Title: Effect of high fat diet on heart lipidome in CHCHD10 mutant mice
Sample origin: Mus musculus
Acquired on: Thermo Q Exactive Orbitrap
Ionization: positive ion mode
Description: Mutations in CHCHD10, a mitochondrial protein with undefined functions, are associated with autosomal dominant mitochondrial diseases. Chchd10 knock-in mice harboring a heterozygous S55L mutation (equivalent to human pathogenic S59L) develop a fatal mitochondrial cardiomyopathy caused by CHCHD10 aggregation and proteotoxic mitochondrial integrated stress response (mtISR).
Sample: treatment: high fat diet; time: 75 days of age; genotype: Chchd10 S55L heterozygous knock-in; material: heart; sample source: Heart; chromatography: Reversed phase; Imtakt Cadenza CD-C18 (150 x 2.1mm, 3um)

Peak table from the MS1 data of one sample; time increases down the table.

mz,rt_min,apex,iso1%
1187.750,23.21,6.5e5,-
964.888,23.21,5.9e5,-
587.539,23.21,5.1e5,-
859.772,23.21,4.9e5,-
934.843,23.21,4.6e5,-
651.648,23.21,4.2e5,-
1003.909,23.21,3.9e5,-
661.952,23.21,3.9e5,-
663.628,23.21,3.4e5,-
807.573,23.21,3.4e5,-
862.893,23.21,3.2e5,-
822.714,23.21,2.8e5,-
704.691,23.21,2.5e5,-
948.856,23.23,9.2e5,-
904.797,23.23,6.6e5,68
978.902,23.23,4.2e5,-
683.601,23.23,3.7e5,-
607.565,23.23,3.6e5,-
706.670,23.23,3.4e5,-
490.425,23.23,3.2e5,-
684.650,23.23,3.1e5,-
710.664,23.23,3.0e5,-
652.537,23.23,2.8e5,-
570.457,23.23,2.3e5,-
415.211,23.23,2.2e5,-
992.769,23.25,3.4e6,60
808.738,23.25,1.1e6,55
808.701,23.25,8.9e5,53
869.798,23.25,8.0e5,-
338.341,23.25,7.8e5,-
997.868,23.25,5.1e5,72
313.274,23.25,4.6e5,-
676.999,23.25,4.5e5,-
1004.920,23.25,4.4e5,-
1169.968,23.25,3.9e5,-
642.603,23.25,3.9e5,-
680.480,23.25,3.4e5,-
766.580,23.25,2.5e5,-
736.061,23.25,2.4e5,-
1032.835,23.27,4.8e6,63
802.691,23.27,2.1e6,-
834.717,23.27,1.8e6,58
724.717,23.27,1.3e6,57
1018.784,23.27,1.0e6,89
860.732,23.27,1.0e6,-
908.791,23.27,9.8e5,48
878.723,23.27,7.9e5,-
680.691,23.27,7.5e5,-
942.808,23.27,6.0e5,80
794.723,23.27,5.4e5,-
467.409,23.27,4.7e5,-
398.436,23.27,4.6e5,-
794.646,23.27,4.4e5,-
956.800,23.27,4.2e5,-
465.394,23.27,4.2e5,-
439.378,23.27,3.9e5,-
982.819,23.27,3.8e5,88
808.582,23.27,3.8e5,-
743.616,23.27,3.8e5,-
522.561,23.27,3.7e5,-
781.709,23.27,3.6e5,-
1188.752,23.27,3.6e5,104
1023.881,23.27,3.5e5,88
936.856,23.27,3.5e5,-
648.629,23.27,3.4e5,-
385.273,23.27,3.3e5,-
962.821,23.27,3.0e5,-
438.379,23.27,2.9e5,-
632.567,23.27,2.8e5,-
552.507,23.27,2.8e5,-
782.686,23.27,2.7e5,-
773.275,23.27,2.6e5,-
604.602,23.27,2.5e5,-
589.518,23.27,2.4e5,-
942.754,23.29,4.0e6,72
874.787,23.29,2.7e6,49
860.770,23.29,2.2e6,58
848.769,23.29,2.1e6,66
834.754,23.29,2.1e6,63
828.708,23.29,1.3e6,54
838.748,23.29,1.2e6,56
822.753,23.29,1.1e6,56
820.738,23.29,1.0e6,69
761.588,23.29,7.9e5,-
807.726,23.29,7.2e5,-
835.602,23.29,6.7e5,67
782.570,23.29,5.7e5,46
847.757,23.29,5.7e5,-
493.425,23.29,5.5e5,-
782.722,23.29,4.5e5,57
636.556,23.29,4.2e5,-
769.557,23.29,3.9e5,-
734.570,23.29,3.7e5,80
473.399,23.29,3.4e5,-
793.557,23.29,3.1e5,-
664.946,23.29,2.7e5,-
665.461,23.29,2.5e5,-
565.566,23.29,2.3e5,-
996.327,23.29,2.2e5,-
916.739,23.31,2.5e6,73
769.631,23.31,9.4e5,48
934.805,23.31,9.1e5,60
491.410,23.31,8.2e5,17
1070.850,23.31,6.4e5,97
519.441,23.31,5.7e5,-
988.888,23.31,4.4e5,63
796.736,23.31,3.8e5,-
759.573,23.31,3.5e5,-
794.703,23.31,3.3e5,-
785.606,23.31,2.8e5,-
657.584,23.31,2.5e5,-
523.473,23.31,2.2e5,-
1008.835,23.33,3.5e6,76
1059.852,23.33,7.9e5,-
750.559,23.33,7.2e5,-
802.764,23.33,6.5e5,48
861.735,23.33,6.5e5,-
872.772,23.33,6.2e5,-
837.636,23.33,4.7e5,70
1044.800,23.33,3.8e5,85
638.571,23.33,3.4e5,-
529.440,23.33,2.3e5,-
837.522,23.35,3.6e6,50
856.724,23.35,1.7e6,68
821.663,23.35,1.2e6,56
1171.983,23.35,8.1e5,71
945.827,23.35,6.4e5,-
727.663,23.35,6.2e5,-
663.949,23.35,4.4e5,-
832.884,23.35,2.8e5,-
545.457,23.37,4.4e5,-
887.750,23.37,4.1e5,-
768.744,23.37,3.7e5,-
776.749,23.37,3.3e5,-
772.274,23.37,3.1e5,-
968.818,23.37,2.5e5,-
1189.008,23.39,1.1e6,50
898.784,23.39,7.0e5,-
412.451,23.39,7.0e5,-
863.652,23.39,6.6e5,51
852.712,23.39,6.6e5,25
571.472,23.39,6.3e5,-
912.763,23.39,5.0e5,72
828.780,23.39,4.6e5,32
664.732,23.39,3.2e5,-
290.269,23.39,3.0e5,-
847.679,23.41,1.8e6,55
597.488,23.41,9.5e5,-
738.732,23.41,5.7e5,69
724.681,23.41,5.4e5,-
752.676,23.43,4.1e6,43
952.832,23.43,3.1e6,-
873.693,23.43,2.4e6,-
910.786,23.43,1.8e6,-
726.660,23.43,1.2e6,-
924.803,23.43,1.0e6,81
889.668,23.43,8.7e5,66
855.726,23.43,7.5e5,-
825.696,23.43,7.1e5,67
1002.904,23.43,5.9e5,-
698.665,23.43,4.8e5,-
739.055,23.43,3.0e5,-
501.408,23.43,2.8e5,-
798.673,23.45,4.2e6,57
964.833,23.45,2.1e6,72
936.801,23.45,1.9e6,59
1084.867,23.45,1.5e6,91
781.648,23.45,1.4e6,67
950.818,23.45,1.1e6,74
1002.849,23.45,4.5e5,-
1006.817,23.45,4.3e5,-
665.643,23.45,4.2e5,-
526.431,23.45,4.1e5,-
794.567,23.45,3.5e5,-
392.288,23.45,3.0e5,-
897.692,23.45,2.9e5,-
840.670,23.45,2.5e5,-
978.847,23.47,2.9e6,69
899.708,23.47,2.9e6,68
939.820,23.47,1.3e6,-
915.682,23.47,9.5e5,55
662.947,23.47,8.2e5,-
923.845,23.47,8.1e5,29
632.528,23.47,7.2e5,38
695.011,23.47,4.1e5,-
482.405,23.47,3.8e5,-
976.833,23.47,3.6e5,-
852.764,23.47,3.1e5,-
994.785,23.49,5.1e6,72
1020.800,23.49,1.9e6,83
874.697,23.49,1.4e6,-
768.553,23.49,7.4e5,-
1064.813,23.49,7.2e5,-
1051.914,23.49,4.9e5,-
1028.863,23.49,3.9e5,-
808.583,23.49,3.8e5,-
1060.866,23.51,1.3e6,61
1003.851,23.51,3.5e5,-
988.834,23.51,3.5e5,-
810.717,23.51,3.1e5,-
